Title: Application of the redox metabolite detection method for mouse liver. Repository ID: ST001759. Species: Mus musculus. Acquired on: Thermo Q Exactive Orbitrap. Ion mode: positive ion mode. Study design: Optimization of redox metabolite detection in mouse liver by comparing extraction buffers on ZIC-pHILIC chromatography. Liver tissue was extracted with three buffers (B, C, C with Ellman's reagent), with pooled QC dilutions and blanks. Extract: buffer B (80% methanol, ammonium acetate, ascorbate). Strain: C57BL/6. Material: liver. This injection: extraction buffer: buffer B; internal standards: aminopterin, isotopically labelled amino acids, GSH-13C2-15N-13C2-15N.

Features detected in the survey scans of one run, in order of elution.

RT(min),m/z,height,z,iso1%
5.03,432.387,2.3e4,-,-
5.06,233.174,3.6e4,-,-
5.06,138.091,3.0e4,-,-
5.06,356.222,2.6e4,-,-
5.06,194.175,2.4e4,-,-
5.08,201.052,4.6e4,-,-
5.08,138.055,2.4e4,-,-
5.11,322.106,4.5e4,-,-
5.11,253.180,3.2e4,-,-
5.11,366.321,2.6e4,-,-
5.11,123.117,2.5e4,-,-
5.11,142.086,2.4e4,-,-
5.11,527.435,2.3e4,-,-
5.11,376.305,2.1e4,-,-
5.13,294.227,6.8e4,-,-
5.13,245.998,6.0e4,-,-
5.13,429.132,5.0e4,-,-
5.13,178.152,4.8e4,-,-
5.13,177.055,3.1e4,-,-
5.13,287.221,2.6e4,-,-
5.13,369.351,2.6e4,-,-
5.13,256.175,2.5e4,-,-
5.13,825.771,2.3e4,-,-
5.16,160.901,3.8e4,-,-
5.16,118.069,3.0e4,-,-
5.16,425.364,2.8e4,-,-
5.16,439.381,2.6e4,-,-
5.16,238.180,2.6e4,-,-
5.16,300.201,2.3e4,-,-
5.16,115.075,2.3e4,-,-
5.16,120.066,2.2e4,-,-
5.18,361.222,2.8e4,-,-
5.18,658.509,2.5e4,-,-
5.21,148.060,5.5e4,-,-
5.21,143.107,3.1e4,-,-
5.21,168.138,2.7e4,-,-
5.23,138.043,1.5e5,-,-
5.23,273.253,3.9e4,-,-
5.23,127.075,2.7e4,-,-
5.23,169.097,2.0e4,-,-
